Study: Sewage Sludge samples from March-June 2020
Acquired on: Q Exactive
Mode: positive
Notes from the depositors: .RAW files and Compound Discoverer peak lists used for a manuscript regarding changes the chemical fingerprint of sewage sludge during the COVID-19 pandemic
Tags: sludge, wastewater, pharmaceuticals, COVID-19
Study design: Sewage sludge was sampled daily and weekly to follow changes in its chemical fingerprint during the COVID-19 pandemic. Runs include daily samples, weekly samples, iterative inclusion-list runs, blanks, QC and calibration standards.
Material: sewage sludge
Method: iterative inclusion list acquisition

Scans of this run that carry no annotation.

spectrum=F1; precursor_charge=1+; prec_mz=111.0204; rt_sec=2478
# m/z,I
97.010,999
88.005,427
106.015,190
111.021,55
78.995,48
69.071,32
79.000,28
57.936,11

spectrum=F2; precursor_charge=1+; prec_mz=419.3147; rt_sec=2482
# m/z,I
149.023,999
71.086,907
57.071,679
85.102,547
92.014,141
92.009,114
210.045,64
70.019,60

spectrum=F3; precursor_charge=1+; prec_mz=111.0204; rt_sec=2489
# m/z,I
97.010,999
88.005,343
106.015,227
111.021,26
78.995,19
79.000,16
69.071,14
57.936,13
87.005,10

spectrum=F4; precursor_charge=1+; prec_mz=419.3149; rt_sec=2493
# m/z,I
149.023,999
71.086,980
57.071,676
85.102,559
56.052,64
61.092,52

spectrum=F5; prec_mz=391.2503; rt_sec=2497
# m/z,I
149.023,999
148.991,260
167.001,205
71.086,155
57.071,155
167.034,86
130.980,52
88.970,42
312.831,21
134.023,20
239.180,19
80.930,18
68.933,17

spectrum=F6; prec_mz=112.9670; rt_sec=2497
# m/z,I
99.006,999
71.941,874
71.930,399
89.951,389
90.001,308
107.962,256
108.012,205
90.948,147
70.029,143
57.071,108
98.008,95
89.002,86
108.959,81
69.894,59

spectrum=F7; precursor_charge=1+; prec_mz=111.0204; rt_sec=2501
# m/z,I
97.010,999
88.005,499
106.015,195
111.021,51
78.995,39
79.000,31
69.071,30
57.936,12
69.994,12
55.055,10
87.004,10

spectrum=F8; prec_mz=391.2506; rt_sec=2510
# m/z,I
149.023,999
148.990,273
71.086,233
57.071,196
167.001,156
167.034,79
130.980,61
85.102,53
89.060,37
88.970,33
136.160,26
85.065,22
219.236,21

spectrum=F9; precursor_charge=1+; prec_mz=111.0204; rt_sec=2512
# m/z,I
97.010,999
88.005,462
106.015,183
111.021,55
78.995,42
69.071,22
79.000,22
57.936,13
98.012,11

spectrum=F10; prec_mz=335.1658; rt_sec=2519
# m/z,I
335.166,999
333.151,316
331.136,125
149.023,104
215.052,70
255.067,54
92.011,54
90.948,50
237.056,46
174.220,34
109.102,33
67.931,33

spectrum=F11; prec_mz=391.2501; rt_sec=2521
# m/z,I
149.023,999
148.990,487
167.001,303
71.086,283
57.071,257
167.034,88
89.060,83
130.980,81
92.012,62
85.102,48
88.970,31
195.121,30
150.992,22
267.228,21

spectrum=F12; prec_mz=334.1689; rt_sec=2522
# m/z,I
334.169,999
278.147,152
204.074,65
332.153,64
92.009,62
92.014,60
107.961,52
263.083,47

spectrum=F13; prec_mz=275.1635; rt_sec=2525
# m/z,I
219.101,999
181.049,449
163.039,275
275.165,155
71.086,54
135.044,48
57.071,38
219.067,36
151.038,22
92.054,22
192.998,21
102.948,20
89.868,20
183.822,20

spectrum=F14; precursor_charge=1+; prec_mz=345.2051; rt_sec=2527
# m/z,I
219.101,999
275.164,223
181.049,191
345.206,161
163.038,142
203.070,52
219.122,45
221.080,43
322.229,37
207.100,31
57.071,28
135.940,25
125.012,21

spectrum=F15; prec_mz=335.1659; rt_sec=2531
# m/z,I
335.166,999
333.150,238
149.023,127
331.134,125
255.067,52
92.013,50
215.052,47
165.000,38
71.086,37
67.055,34
283.115,32
243.067,32
151.020,32
301.325,30

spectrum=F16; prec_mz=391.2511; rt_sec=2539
# m/z,I
149.023,999
148.990,249
71.086,218
57.071,208
167.001,130
167.034,102
89.060,63
130.980,58
85.102,45
391.252,44
374.732,26
88.970,26
100.864,23

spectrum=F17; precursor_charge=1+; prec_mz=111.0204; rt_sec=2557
# m/z,I
97.010,999
88.005,506
106.015,194
111.021,67
78.995,47
69.071,42
79.000,26
55.055,15
57.936,15

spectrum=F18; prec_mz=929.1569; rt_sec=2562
# m/z,I
469.328,999
483.343,954
89.060,143
691.017,109
709.204,75
514.611,68
529.581,55
69.082,49

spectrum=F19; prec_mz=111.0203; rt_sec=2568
# m/z,I
97.010,999
88.005,479
106.015,185
111.021,71
78.995,46
69.071,31
79.000,20
92.014,18
57.936,15
98.012,14
55.055,11

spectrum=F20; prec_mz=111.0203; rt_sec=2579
# m/z,I
97.010,999
88.005,452
106.015,210
111.021,59
78.995,44
69.071,25
79.000,20
57.936,17
103.010,10

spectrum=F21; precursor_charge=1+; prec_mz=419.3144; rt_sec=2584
# m/z,I
71.086,999
149.023,998
57.071,651
85.102,565
113.096,213
95.086,116
69.070,53
92.011,50
127.148,41
121.029,41
158.099,37
83.009,36
73.020,36

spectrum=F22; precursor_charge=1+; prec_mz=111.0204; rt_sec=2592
# m/z,I
97.010,999
88.005,435
106.015,195
111.021,75
78.995,54
69.071,25
79.000,20
70.029,14
57.936,13
55.055,11

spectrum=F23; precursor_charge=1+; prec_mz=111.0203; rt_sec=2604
# m/z,I
97.010,999
88.005,488
106.015,202
111.021,91
78.995,49
79.000,27
69.071,20
87.005,20
57.935,15

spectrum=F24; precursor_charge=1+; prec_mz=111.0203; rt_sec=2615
# m/z,I
97.010,999
88.005,456
106.015,191
111.021,64
78.995,34
79.000,22
70.030,17
69.071,11

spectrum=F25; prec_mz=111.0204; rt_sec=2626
# m/z,I
97.010,999
88.005,473
106.015,190
111.021,86
78.995,43
79.000,30
69.071,26
55.055,12

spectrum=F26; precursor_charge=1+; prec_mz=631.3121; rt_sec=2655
# m/z,I
631.312,999
225.092,209
83.011,170
194.127,139
92.009,72
285.112,63
179.104,60
92.014,53
209.115,52
336.048,41
315.183,38
332.332,37
520.339,36
240.116,36

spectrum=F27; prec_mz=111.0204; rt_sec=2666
# m/z,I
97.010,999
88.005,488
106.015,163
111.021,63
78.995,50
69.071,22
79.000,19
57.936,12
87.005,10

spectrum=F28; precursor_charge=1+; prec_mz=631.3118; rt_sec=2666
# m/z,I
631.311,999
225.092,299
194.128,210
83.011,124
240.116,57
519.188,53
165.088,52
523.299,49
285.114,48
179.104,46
389.960,44
620.683,44
122.090,41
464.360,39

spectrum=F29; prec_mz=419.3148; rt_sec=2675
# m/z,I
71.086,999
149.023,936
57.071,561
85.102,422
92.010,63
113.096,47
89.952,39

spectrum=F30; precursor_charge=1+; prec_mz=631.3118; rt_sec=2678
# m/z,I
631.312,999
225.092,293
194.128,153
83.011,151
285.112,100
179.104,84
165.088,51
367.192,38
519.186,37
240.117,37
209.115,32
372.121,31
128.172,28
77.073,28

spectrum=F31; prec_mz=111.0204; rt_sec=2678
# m/z,I
97.010,999
88.005,472
106.015,174
111.021,53
78.995,34
79.000,20
87.005,15
69.071,13
92.012,11

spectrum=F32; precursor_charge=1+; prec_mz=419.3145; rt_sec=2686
# m/z,I
71.086,999
149.023,972
57.071,593
85.102,554
92.011,54
137.060,50
167.034,44
113.096,43
177.091,42
275.163,30
53.003,26
334.902,25
121.029,24
133.953,21

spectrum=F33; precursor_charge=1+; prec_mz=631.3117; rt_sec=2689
# m/z,I
631.312,999
225.092,235
194.128,168
83.011,145
179.104,77
285.111,57
367.191,42
240.116,40
165.089,39
209.115,38
519.185,32
137.057,20
225.112,19
339.159,18

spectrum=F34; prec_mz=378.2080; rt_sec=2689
# m/z,I
355.193,999
335.166,411
337.182,405
333.151,128
353.177,103
146.974,49
331.134,47
89.060,43
351.161,42
179.052,39
71.086,39
257.082,36
255.067,35
151.098,33

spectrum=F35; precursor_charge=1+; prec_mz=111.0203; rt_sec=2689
# m/z,I
97.010,999
88.005,450
106.015,198
111.021,117
78.995,72
69.071,34
79.000,33
55.055,15
87.005,13
92.013,12
57.936,10

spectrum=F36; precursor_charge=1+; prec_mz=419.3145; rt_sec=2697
# m/z,I
149.023,999
71.086,981
57.071,627
85.102,493
113.096,34
127.148,34
53.003,33
167.034,25
99.117,23
62.054,17
139.882,17
50.069,14

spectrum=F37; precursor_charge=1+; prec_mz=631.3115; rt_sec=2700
# m/z,I
631.312,999
225.092,253
194.127,170
83.011,152
285.112,76
179.104,65
165.089,56
240.116,41
367.192,40
209.116,37
519.187,28
339.161,25
284.106,24
151.108,24

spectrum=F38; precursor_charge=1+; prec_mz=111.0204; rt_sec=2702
# m/z,I
97.010,999
88.005,466
106.015,221
111.021,60
78.995,42
57.936,16
79.000,15
87.005,14
69.071,10

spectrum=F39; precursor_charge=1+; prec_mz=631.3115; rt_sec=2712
# m/z,I
631.312,999
225.092,323
194.128,279
83.011,201
285.112,118
179.104,105
367.192,90
240.116,75
165.089,66
243.104,54
209.114,46
519.189,45
339.160,39
284.104,33

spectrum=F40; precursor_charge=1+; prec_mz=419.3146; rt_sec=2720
# m/z,I
71.086,999
149.023,948
57.071,764
85.102,471
198.797,47
115.142,44

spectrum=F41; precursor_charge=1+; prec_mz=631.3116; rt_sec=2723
# m/z,I
631.312,999
225.092,281
194.128,176
83.011,161
179.103,93
285.111,88
367.191,72
165.089,61
240.117,60
519.186,33
339.160,32
243.104,32
396.229,26
209.114,25

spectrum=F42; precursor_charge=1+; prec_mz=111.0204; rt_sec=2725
# m/z,I
97.010,999
88.005,488
106.015,200
111.021,53
78.995,32
79.000,24
87.005,17
57.936,13
69.071,11
102.957,10

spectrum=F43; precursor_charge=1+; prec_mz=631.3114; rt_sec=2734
# m/z,I
631.311,999
225.092,235
194.128,169
83.011,162
240.116,53
165.088,51
179.105,47
285.112,43
339.160,42
151.109,36
209.114,35
284.105,30
367.190,29
138.065,24

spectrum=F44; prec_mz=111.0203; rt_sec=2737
# m/z,I
97.010,999
88.005,439
106.015,176
111.021,45
78.995,36
87.005,32
79.000,19

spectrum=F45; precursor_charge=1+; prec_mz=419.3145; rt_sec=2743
# m/z,I
71.086,999
149.023,828
57.071,578
85.102,447
151.053,53
104.000,52
151.065,48
121.968,46
135.896,46
93.926,42

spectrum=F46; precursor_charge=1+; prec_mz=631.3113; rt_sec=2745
# m/z,I
631.311,999
225.092,189
194.128,180
83.011,172
285.114,98
179.105,57
339.156,53
529.584,48
99.960,47
160.826,46
92.011,44
68.015,43
100.946,39
71.957,37

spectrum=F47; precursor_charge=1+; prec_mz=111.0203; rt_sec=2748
# m/z,I
97.010,999
88.005,462
106.015,177
111.021,38
87.005,31
78.995,27
79.000,20
57.936,12
96.010,10
69.071,10

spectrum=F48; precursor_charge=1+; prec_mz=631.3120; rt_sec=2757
# m/z,I
631.314,999
225.092,284
194.127,171
285.112,100
83.011,98
240.116,85
367.191,61
179.105,61
564.980,54
92.010,50
165.089,50
535.229,49
486.146,49
426.444,38

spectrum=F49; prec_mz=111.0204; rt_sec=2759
# m/z,I
97.010,999
88.005,469
106.015,217
111.021,51
78.995,32
87.004,29
79.000,27
57.936,17
69.071,15

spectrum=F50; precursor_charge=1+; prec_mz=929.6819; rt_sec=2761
# m/z,I
483.343,999
469.329,925
329.173,132
560.897,70
119.041,64
91.114,59
65.027,56

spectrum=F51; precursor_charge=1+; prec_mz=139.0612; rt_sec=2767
# m/z,I
116.972,999
139.061,709
69.045,574
115.964,262
57.936,219
111.067,71
121.040,50
121.051,44
112.051,43
133.975,35
98.962,27
75.946,20
83.086,17
75.053,15

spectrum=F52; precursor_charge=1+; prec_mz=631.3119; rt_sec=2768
# m/z,I
631.312,999
225.092,282
194.127,187
83.011,157
367.193,87
179.104,77
285.113,58
209.114,57
519.187,51
494.359,45
138.064,44
346.183,42
165.087,39
203.797,37

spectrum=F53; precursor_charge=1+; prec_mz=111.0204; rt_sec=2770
# m/z,I
97.010,999
88.005,493
106.015,197
111.021,54
87.004,29
78.995,28
79.000,24
57.936,16
96.010,15
92.012,13

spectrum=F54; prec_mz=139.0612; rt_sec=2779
# m/z,I
116.972,999
139.061,780
69.046,608
57.936,241
115.964,237
111.067,78
98.962,48
121.051,43
121.040,38
112.051,36
133.975,24

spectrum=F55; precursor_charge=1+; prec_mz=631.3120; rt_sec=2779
# m/z,I
631.312,999
225.092,326
194.127,254
83.011,194
209.114,72
179.103,69
367.191,67
92.012,54
510.216,50
240.116,48
285.113,44
99.127,41
187.849,39
314.990,37

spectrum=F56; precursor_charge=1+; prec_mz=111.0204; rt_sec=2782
# m/z,I
97.010,999
88.005,469
106.015,199
111.021,62
79.000,33
87.005,30
78.995,28
92.011,23
57.936,17
96.010,15

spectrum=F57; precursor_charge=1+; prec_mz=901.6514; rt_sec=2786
# m/z,I
469.328,999
455.313,997
681.927,108
441.299,103
368.889,92
156.081,82
498.748,78
341.655,71

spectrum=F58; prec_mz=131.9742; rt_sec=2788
# m/z,I
97.010,999
121.966,680
62.930,541
86.097,486
88.005,479
98.008,417
89.003,227
115.965,223
106.015,205
90.904,102
60.045,87
51.895,54

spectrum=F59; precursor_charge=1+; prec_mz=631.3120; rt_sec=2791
# m/z,I
631.312,999
225.092,340
194.128,225
83.011,216
285.111,98
209.115,95
179.104,87
240.118,75
367.189,69
175.885,59
339.158,55
416.828,52
92.010,50
126.002,49

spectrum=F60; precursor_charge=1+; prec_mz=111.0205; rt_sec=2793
# m/z,I
97.010,999
88.005,498
106.015,190
111.021,60
78.995,31
87.005,21
79.000,21
92.014,19
92.009,12
69.071,11
57.936,11

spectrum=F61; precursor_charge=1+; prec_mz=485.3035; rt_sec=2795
# m/z,I
329.172,999
92.013,616
162.134,611
296.973,589
321.806,564
152.967,511
69.987,451
58.990,405

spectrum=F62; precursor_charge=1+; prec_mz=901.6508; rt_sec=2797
# m/z,I
469.328,999
455.314,950
483.341,121
690.627,93
701.646,88
875.322,78
329.172,74
282.200,67
100.963,58
128.985,54

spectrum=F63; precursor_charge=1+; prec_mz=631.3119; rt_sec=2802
# m/z,I
631.312,999
225.092,287
194.128,148
83.011,134
285.113,82
179.104,63
561.601,59
240.115,57
227.047,56
92.013,51
130.065,44
54.021,39

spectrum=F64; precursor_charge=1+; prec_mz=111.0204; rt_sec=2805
# m/z,I
97.010,999
88.005,437
106.015,184
111.021,49
87.005,31
78.995,30
79.000,25
92.010,15
69.071,11

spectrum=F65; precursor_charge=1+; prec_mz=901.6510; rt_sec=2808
# m/z,I
469.327,999
455.312,895
681.910,108
803.479,62
92.013,59
298.035,55

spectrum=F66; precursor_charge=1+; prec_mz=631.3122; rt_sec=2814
# m/z,I
631.311,999
225.093,262
194.127,167
83.011,162
285.114,106
92.012,78
179.104,76
51.069,43

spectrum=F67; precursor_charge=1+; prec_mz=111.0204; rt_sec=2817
# m/z,I
97.010,999
88.005,434
106.015,149
111.021,74
78.995,50
87.005,27
92.013,24
78.999,20
57.936,13
103.010,12

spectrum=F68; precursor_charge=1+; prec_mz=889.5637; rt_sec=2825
# m/z,I
429.209,999
483.346,489
317.085,208
681.919,71
769.410,71
92.012,70
500.845,69
135.960,61
279.336,61

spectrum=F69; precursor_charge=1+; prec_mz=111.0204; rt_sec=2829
# m/z,I
97.010,999
88.005,416
106.015,171
111.021,79
78.995,47
87.005,34
78.999,27

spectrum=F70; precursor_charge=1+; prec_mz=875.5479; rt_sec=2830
# m/z,I
429.210,999
469.328,427
317.085,162
92.010,15
204.960,14
329.171,13
782.412,12
349.346,11
681.922,11
722.899,11
273.826,10

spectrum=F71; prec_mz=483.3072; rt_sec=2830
# m/z,I
483.302,999
329.172,548
92.013,148
314.110,134

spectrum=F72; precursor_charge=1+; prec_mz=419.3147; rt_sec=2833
# m/z,I
71.086,999
149.023,912
57.071,604
85.102,498
106.128,57
132.143,56
67.981,47

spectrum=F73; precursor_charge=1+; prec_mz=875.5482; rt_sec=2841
# m/z,I
429.210,999
469.327,358
317.085,137
681.827,34
239.756,29
815.494,28
857.314,26
367.095,24
92.010,24
664.304,23
301.842,23
318.318,23
84.894,22
112.104,22

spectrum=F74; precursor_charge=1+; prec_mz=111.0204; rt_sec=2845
# m/z,I
97.010,999
88.005,362
106.015,215
111.021,80
78.995,31
57.936,23
87.004,22

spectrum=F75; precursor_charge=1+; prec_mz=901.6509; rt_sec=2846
# m/z,I
469.328,999
455.312,892
92.011,71
226.836,70
224.259,66
205.060,66
387.389,66
149.108,66
681.940,63
364.829,61
409.453,57
349.731,57
615.036,56
69.927,50

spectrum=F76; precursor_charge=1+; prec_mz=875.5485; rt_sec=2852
# m/z,I
429.210,999
469.328,442
317.085,122
681.927,50
148.106,41
290.757,37
69.035,37

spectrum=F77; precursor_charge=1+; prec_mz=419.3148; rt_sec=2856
# m/z,I
71.086,999
149.023,952
85.102,524
57.071,501
167.033,61
405.261,60
175.022,57
56.018,54

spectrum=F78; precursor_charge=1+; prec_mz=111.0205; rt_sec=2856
# m/z,I
97.010,999
88.005,444
106.015,205
111.021,73
78.995,36
78.999,32
69.071,28
87.005,22
85.045,15

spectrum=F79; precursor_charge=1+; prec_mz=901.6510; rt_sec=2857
# m/z,I
455.312,999
469.329,933
92.012,110
681.967,81
670.183,72
460.185,63
137.130,55

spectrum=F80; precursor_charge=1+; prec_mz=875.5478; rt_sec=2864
# m/z,I
429.209,999
469.330,390
317.085,199
681.975,71
345.066,55
747.451,54
92.012,53
213.213,51
526.647,49
136.993,46
82.010,46
324.150,45
213.130,44

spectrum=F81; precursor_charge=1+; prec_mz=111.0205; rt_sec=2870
# m/z,I
97.010,999
88.005,413
106.015,183
111.021,61
78.995,33
87.005,24
69.071,21
57.936,20
90.087,16
105.944,15

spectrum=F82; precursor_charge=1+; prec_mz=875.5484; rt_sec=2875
# m/z,I
429.210,999
469.329,465
317.085,155
681.910,95
432.186,53
319.321,52
753.000,51
685.481,50
217.907,46

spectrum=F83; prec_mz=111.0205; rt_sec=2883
# m/z,I
97.010,999
88.005,489
106.015,198
111.021,73
78.995,73
57.936,17

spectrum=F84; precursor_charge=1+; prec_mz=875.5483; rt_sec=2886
# m/z,I
429.209,999
469.327,342
317.084,188
421.803,72
428.263,68
238.852,60
272.855,58

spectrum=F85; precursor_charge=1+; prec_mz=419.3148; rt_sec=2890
# m/z,I
71.086,999
149.023,759
57.071,500
85.102,460
92.013,122
327.155,76
381.957,64
180.969,64

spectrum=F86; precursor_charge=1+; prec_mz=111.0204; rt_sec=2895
# m/z,I
97.010,999
88.005,440
106.015,159
111.021,51
78.995,45
78.999,36
87.004,29

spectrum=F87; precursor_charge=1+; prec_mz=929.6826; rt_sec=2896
# m/z,I
483.345,999
469.328,896
329.172,117
681.989,54
824.236,51
502.228,50
160.029,42
502.082,42
137.135,37

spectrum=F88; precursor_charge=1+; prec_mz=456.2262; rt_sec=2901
# m/z,I
168.944,999
214.950,978
138.934,694
71.086,311
57.071,273
105.001,127
327.073,94
92.013,77
122.940,52
389.036,51
365.763,49
132.981,46
202.129,46
86.116,43

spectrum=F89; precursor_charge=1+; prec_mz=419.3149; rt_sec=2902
# m/z,I
149.023,999
71.086,978
57.071,602
85.102,440
92.009,65
92.015,64
345.240,63

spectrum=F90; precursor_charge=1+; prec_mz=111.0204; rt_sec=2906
# m/z,I
97.010,999
88.005,431
106.015,249
111.021,68
78.995,37
78.999,29
103.010,18
87.005,13
69.071,12
76.102,11
68.057,10

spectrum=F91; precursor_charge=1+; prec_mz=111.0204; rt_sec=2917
# m/z,I
97.010,999
88.005,473
106.015,190
111.021,58
78.995,50
79.000,35
